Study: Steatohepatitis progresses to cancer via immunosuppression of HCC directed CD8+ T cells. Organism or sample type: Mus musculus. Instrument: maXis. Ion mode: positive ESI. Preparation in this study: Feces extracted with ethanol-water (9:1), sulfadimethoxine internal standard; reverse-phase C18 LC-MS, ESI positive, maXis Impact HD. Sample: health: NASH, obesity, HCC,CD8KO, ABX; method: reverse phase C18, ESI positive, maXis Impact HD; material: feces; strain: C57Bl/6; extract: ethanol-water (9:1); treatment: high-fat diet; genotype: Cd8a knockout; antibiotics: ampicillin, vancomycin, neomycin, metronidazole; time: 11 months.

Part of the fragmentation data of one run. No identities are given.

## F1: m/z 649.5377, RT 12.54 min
mass <- c(81.070, 91.054, 132.092, 164.922, 181.081, 260.112, 326.321, 330.876, 338.260, 367.284, 409.257, 411.297, 429.467, 473.952, 474.316, 486.063, 487.098, 493.334, 505.405, 573.562, 615.544, 637.186, 641.934, 646.563, 647.442, 647.518, 647.559, 649.539)
abundance <- c(12, 14, 16, 21, 11, 14, 12, 13, 19, 13, 14, 16, 24, 14, 19, 13, 14, 16, 14, 12, 14, 16, 32, 12, 64, 14, 19, 999)

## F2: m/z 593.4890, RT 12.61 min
mass <- c(107.085, 109.101, 123.119, 127.158, 149.136, 153.126, 180.940, 192.148, 274.094, 277.252, 288.171, 294.318, 311.310, 331.265, 353.266, 377.303, 387.957, 432.398, 517.001, 525.251, 546.483, 573.524, 574.538, 577.576, 580.535, 590.534, 591.528, 593.487)
abundance <- c(80, 49, 54, 63, 60, 46, 43, 46, 73, 58, 51, 58, 70, 44, 41, 43, 44, 70, 44, 43, 46, 119, 63, 41, 43, 60, 94, 999)

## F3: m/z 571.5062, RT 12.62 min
mass <- c(86.099, 93.068, 121.014, 149.093, 203.179, 236.848, 239.116, 252.096, 263.199, 273.138, 285.262, 315.205, 317.242, 321.278, 328.099, 378.268, 400.864, 429.390, 507.102, 550.544, 554.523, 562.460, 568.564, 569.165, 569.447, 569.485, 569.563, 571.503)
abundance <- c(32, 24, 32, 22, 28, 23, 33, 31, 26, 25, 34, 31, 24, 27, 24, 34, 25, 22, 28, 47, 25, 23, 125, 25, 59, 68, 49, 999)

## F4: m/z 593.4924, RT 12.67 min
mass <- c(75.042, 81.070, 83.080, 97.102, 146.104, 200.167, 238.266, 313.212, 335.282, 425.126, 503.480, 511.274, 528.486, 545.496, 554.385, 555.532, 573.473, 574.520, 575.549, 576.568, 585.990, 590.058, 590.473, 590.496, 590.539, 591.331, 591.482, 593.491)
abundance <- c(47, 53, 44, 75, 35, 34, 57, 48, 38, 43, 37, 65, 41, 71, 59, 34, 34, 59, 78, 66, 35, 50, 46, 57, 56, 68, 103, 999)

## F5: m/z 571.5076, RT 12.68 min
mass <- c(132.086, 188.093, 209.042, 221.153, 225.074, 233.174, 252.270, 280.886, 284.295, 297.254, 299.222, 311.076, 413.265, 423.154, 439.386, 448.823, 482.743, 507.461, 527.482, 551.532, 553.527, 554.507, 568.515, 568.565, 569.411, 569.490, 569.570, 571.507)
abundance <- c(28, 42, 37, 40, 27, 27, 29, 37, 60, 31, 33, 27, 27, 32, 26, 35, 26, 26, 35, 26, 31, 50, 44, 146, 45, 111, 58, 999)

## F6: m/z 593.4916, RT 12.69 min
mass <- c(110.037, 187.146, 205.118, 210.194, 215.150, 239.088, 267.195, 284.253, 312.301, 322.269, 347.024, 427.173, 434.414, 453.415, 511.483, 545.499, 573.525, 574.523, 575.529, 577.588, 589.404, 590.132, 590.320, 590.402, 590.513, 591.419, 591.472, 593.491)
abundance <- c(42, 35, 45, 41, 53, 39, 36, 50, 35, 39, 38, 42, 50, 39, 57, 53, 198, 44, 74, 66, 39, 35, 35, 69, 101, 45, 68, 999)

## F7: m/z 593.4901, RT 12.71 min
mass <- c(83.086, 176.156, 189.018, 261.056, 263.131, 264.276, 265.249, 277.218, 295.263, 313.210, 318.257, 351.326, 390.979, 403.376, 476.460, 511.295, 527.489, 529.486, 531.464, 550.182, 573.528, 574.527, 575.545, 590.458, 590.518, 591.386, 591.497, 593.492)
abundance <- c(38, 38, 33, 35, 53, 40, 35, 33, 33, 30, 36, 33, 49, 29, 35, 48, 49, 30, 38, 29, 83, 131, 31, 96, 94, 33, 47, 999)

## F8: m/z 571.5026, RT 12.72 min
mass <- c(81.069, 149.132, 151.145, 164.926, 179.029, 200.897, 200.959, 241.246, 264.261, 272.256, 282.284, 300.294, 310.331, 351.057, 369.400, 376.333, 404.116, 502.978, 503.425, 507.451, 522.939, 550.565, 551.593, 568.470, 568.502, 568.595, 569.494, 571.508)
abundance <- c(26, 25, 34, 32, 32, 26, 30, 27, 31, 35, 49, 96, 29, 31, 45, 34, 26, 32, 26, 32, 35, 35, 44, 52, 57, 34, 86, 999)

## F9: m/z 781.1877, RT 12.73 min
mass <- c(167.059, 184.075, 223.063, 225.043, 285.010, 286.004, 299.066, 300.065, 301.059, 355.069, 356.070, 357.063, 359.024, 360.031, 371.103, 372.092, 373.094, 446.122, 448.123, 505.120, 525.351, 725.493, 743.189, 778.235, 778.608, 779.498, 779.559, 781.186)
abundance <- c(11, 48, 26, 20, 25, 12, 26, 19, 20, 35, 18, 16, 16, 13, 32, 16, 27, 18, 11, 13, 10, 25, 11, 16, 11, 11, 12, 999)

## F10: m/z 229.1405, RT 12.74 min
mass <- c(86.095, 184.890, 188.067, 229.138)
abundance <- c(72, 92, 72, 999)

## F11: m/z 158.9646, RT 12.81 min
mass <- c(86.099, 90.977, 91.983, 158.965)
abundance <- c(134, 999, 184, 130)

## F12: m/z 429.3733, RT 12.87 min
mass <- c(86.095, 90.972, 135.080, 139.115, 147.117, 163.115, 165.091, 177.091, 191.045, 203.109, 205.121, 205.157, 219.135, 226.949, 230.991, 247.169, 261.192, 265.024, 323.229, 359.232, 402.372, 405.291, 410.185, 414.061, 427.116, 427.249, 427.293, 429.372)
abundance <- c(127, 91, 82, 109, 123, 77, 509, 123, 114, 95, 109, 59, 109, 331, 114, 73, 95, 132, 68, 77, 59, 59, 91, 73, 77, 91, 227, 999)

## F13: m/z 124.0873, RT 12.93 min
mass <- c(83.058, 124.087)
abundance <- c(24, 999)

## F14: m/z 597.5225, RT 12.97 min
mass <- c(81.070, 168.896, 173.078, 219.066, 226.952, 269.236, 291.159, 300.279, 310.274, 310.320, 313.118, 316.289, 317.238, 327.345, 384.889, 393.109, 575.079, 579.527, 594.164, 594.494, 594.581, 594.633, 594.867, 594.913, 595.423, 595.503, 595.595, 597.522)
abundance <- c(16, 11, 11, 10, 10, 20, 10, 15, 14, 31, 13, 12, 15, 12, 11, 11, 13, 12, 28, 153, 19, 11, 12, 18, 17, 152, 14, 999)

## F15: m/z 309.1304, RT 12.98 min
mass <- c(121.027, 132.988, 152.067, 167.029, 179.029, 179.070, 185.041, 204.088, 214.077, 237.064, 242.072, 256.087, 266.101, 274.097, 290.089, 307.152, 309.133)
abundance <- c(85, 85, 103, 103, 78, 92, 75, 96, 128, 57, 103, 78, 124, 565, 64, 142, 999)

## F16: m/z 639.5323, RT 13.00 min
mass <- c(90.051, 108.089, 117.093, 149.091, 208.201, 233.174, 255.248, 267.172, 311.295, 312.271, 323.296, 330.254, 358.227, 390.356, 403.777, 453.349, 467.310, 516.338, 572.536, 576.566, 590.723, 636.532, 636.935, 637.185, 637.440, 637.522, 637.695, 639.532)
abundance <- c(24, 27, 25, 25, 26, 35, 31, 31, 22, 36, 22, 65, 27, 24, 32, 24, 26, 23, 32, 22, 34, 365, 72, 57, 116, 465, 28, 999)

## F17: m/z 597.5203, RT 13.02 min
mass <- c(81.067, 133.085, 142.939, 185.126, 226.955, 265.178, 297.260, 314.278, 320.269, 343.206, 360.304, 361.298, 517.498, 519.495, 530.328, 530.475, 553.517, 577.539, 578.246, 578.447, 593.488, 594.150, 594.486, 595.313, 595.389, 595.422, 595.505, 597.520)
abundance <- c(10, 10, 9, 11, 11, 10, 20, 9, 16, 9, 11, 10, 9, 9, 9, 10, 10, 13, 9, 14, 11, 15, 143, 10, 11, 14, 156, 999)

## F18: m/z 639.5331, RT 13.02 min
mass <- c(138.059, 165.165, 192.135, 273.184, 275.164, 301.119, 312.873, 330.243, 331.243, 351.346, 362.307, 370.344, 438.789, 500.869, 504.296, 572.557, 573.540, 574.532, 583.894, 604.854, 621.585, 636.534, 636.937, 637.188, 637.527, 637.650, 637.677, 639.529)
abundance <- c(20, 20, 22, 23, 40, 26, 24, 57, 18, 28, 18, 21, 25, 29, 22, 39, 36, 19, 24, 26, 26, 260, 65, 78, 452, 37, 37, 999)

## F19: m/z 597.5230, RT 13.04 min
mass <- c(79.003, 109.103, 177.021, 179.141, 244.080, 286.264, 314.292, 329.251, 333.916, 343.225, 363.271, 368.191, 370.419, 465.182, 466.216, 497.278, 509.513, 532.397, 549.499, 580.548, 592.544, 593.901, 594.352, 594.493, 595.405, 595.503, 595.599, 597.522)
abundance <- c(15, 10, 12, 10, 9, 21, 11, 11, 10, 19, 11, 13, 9, 10, 10, 9, 15, 11, 9, 11, 10, 16, 10, 206, 17, 99, 11, 999)

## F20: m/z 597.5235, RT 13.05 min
mass <- c(132.101, 177.111, 267.291, 268.304, 295.254, 310.295, 326.213, 332.088, 332.146, 343.230, 347.171, 370.796, 441.748, 488.885, 512.262, 532.523, 547.209, 576.583, 594.152, 594.387, 594.434, 594.494, 594.650, 595.388, 595.444, 595.505, 595.608, 597.522)
abundance <- c(9, 9, 9, 12, 14, 9, 11, 17, 10, 27, 9, 9, 15, 12, 9, 12, 10, 10, 13, 9, 9, 156, 9, 9, 24, 85, 16, 999)

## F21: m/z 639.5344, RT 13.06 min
mass <- c(82.034, 132.066, 164.932, 225.152, 240.191, 243.088, 251.199, 274.183, 291.198, 302.257, 329.247, 330.254, 332.271, 466.539, 494.016, 571.509, 572.529, 621.426, 627.425, 636.231, 636.535, 636.742, 636.931, 637.171, 637.517, 637.695, 637.924, 639.532)
abundance <- c(24, 23, 25, 34, 21, 21, 24, 22, 29, 30, 25, 138, 35, 21, 27, 40, 42, 30, 23, 25, 166, 22, 86, 54, 550, 36, 33, 999)

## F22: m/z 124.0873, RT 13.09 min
mass <- c(83.060, 124.088)
abundance <- c(15, 999)

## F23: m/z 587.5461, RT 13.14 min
mass <- c(137.966, 194.162, 241.193, 257.135, 261.227, 278.282, 295.263, 299.138, 301.203, 328.249, 331.216, 333.279, 371.230, 375.339, 400.274, 433.361, 438.290, 461.437, 510.480, 527.479, 545.500, 571.521, 573.526, 584.479, 585.295, 585.385, 585.491, 587.549)
abundance <- c(14, 16, 13, 13, 12, 13, 12, 41, 12, 17, 12, 13, 17, 14, 16, 17, 16, 19, 13, 16, 14, 18, 55, 13, 26, 15, 38, 999)

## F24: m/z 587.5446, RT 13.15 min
mass <- c(111.134, 117.091, 135.110, 207.215, 233.173, 250.993, 291.266, 299.135, 305.256, 305.874, 333.274, 377.241, 419.379, 438.291, 479.259, 496.847, 528.482, 538.985, 570.501, 571.520, 573.522, 584.476, 584.510, 585.189, 585.362, 585.437, 585.482, 587.547)
abundance <- c(13, 10, 10, 10, 11, 10, 12, 34, 15, 13, 13, 13, 16, 15, 11, 15, 23, 12, 12, 15, 15, 17, 20, 13, 10, 15, 29, 999)

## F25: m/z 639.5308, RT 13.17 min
mass <- c(101.071, 134.090, 180.119, 195.803, 215.149, 228.819, 241.183, 251.217, 261.177, 312.261, 330.210, 330.254, 331.266, 355.266, 365.100, 380.745, 440.316, 466.805, 476.764, 501.436, 619.584, 636.450, 636.509, 636.934, 637.192, 637.448, 637.517, 639.529)
abundance <- c(24, 16, 15, 23, 19, 36, 24, 15, 20, 17, 16, 34, 20, 30, 17, 22, 19, 21, 21, 32, 21, 18, 32, 17, 34, 22, 485, 999)

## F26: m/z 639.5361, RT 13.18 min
mass <- c(79.065, 80.949, 109.098, 115.072, 127.094, 147.119, 166.130, 268.260, 273.195, 298.266, 330.253, 331.255, 349.197, 371.145, 463.357, 564.266, 570.647, 597.447, 636.148, 636.522, 636.929, 637.183, 637.277, 637.404, 637.519, 637.705, 637.925, 639.532)
abundance <- c(28, 18, 22, 42, 20, 18, 18, 22, 19, 30, 217, 44, 33, 29, 21, 29, 18, 30, 30, 50, 26, 61, 26, 35, 493, 28, 31, 999)

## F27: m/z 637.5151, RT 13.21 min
mass <- c(101.071, 106.076, 152.871, 157.121, 161.098, 175.135, 196.144, 215.152, 237.078, 268.085, 273.183, 274.169, 303.166, 307.268, 325.893, 328.979, 330.252, 331.218, 331.261, 332.270, 496.325, 496.836, 617.552, 634.155, 634.528, 635.158, 635.498, 637.517)
abundance <- c(18, 17, 19, 16, 15, 24, 22, 19, 15, 16, 15, 16, 19, 21, 15, 16, 272, 22, 37, 33, 21, 23, 23, 23, 23, 35, 83, 999)

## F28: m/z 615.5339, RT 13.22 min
mass <- c(121.101, 133.087, 145.100, 182.962, 214.138, 223.126, 247.250, 263.165, 263.234, 280.105, 284.820, 305.237, 307.275, 335.123, 337.229, 402.388, 403.057, 417.376, 449.334, 452.201, 455.373, 459.127, 476.418, 483.355, 594.589, 613.463, 613.514, 615.534)
abundance <- c(64, 46, 62, 76, 60, 104, 78, 50, 52, 50, 46, 62, 50, 44, 64, 52, 50, 52, 50, 50, 46, 84, 46, 54, 64, 122, 792, 999)

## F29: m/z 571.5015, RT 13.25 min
mass <- c(125.132, 135.108, 193.003, 198.827, 201.138, 225.043, 239.239, 256.279, 264.243, 299.161, 300.286, 313.281, 327.345, 328.340, 336.009, 399.323, 404.109, 407.333, 414.997, 434.411, 521.208, 529.505, 533.510, 568.473, 568.557, 569.495, 569.600, 571.506)
abundance <- c(26, 34, 31, 45, 25, 29, 26, 41, 36, 62, 73, 33, 33, 31, 49, 24, 50, 25, 34, 28, 23, 24, 30, 48, 77, 346, 40, 999)

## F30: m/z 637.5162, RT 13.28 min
mass <- c(115.039, 115.077, 117.062, 137.111, 156.094, 195.150, 198.126, 233.139, 308.263, 329.252, 330.253, 331.256, 332.261, 362.244, 393.000, 515.361, 571.512, 576.554, 583.388, 596.927, 634.164, 635.147, 635.329, 635.425, 635.500, 637.516)
abundance <- c(10, 9, 8, 8, 9, 8, 10, 9, 8, 12, 254, 50, 11, 9, 10, 10, 13, 12, 8, 9, 12, 26, 8, 12, 39, 999)
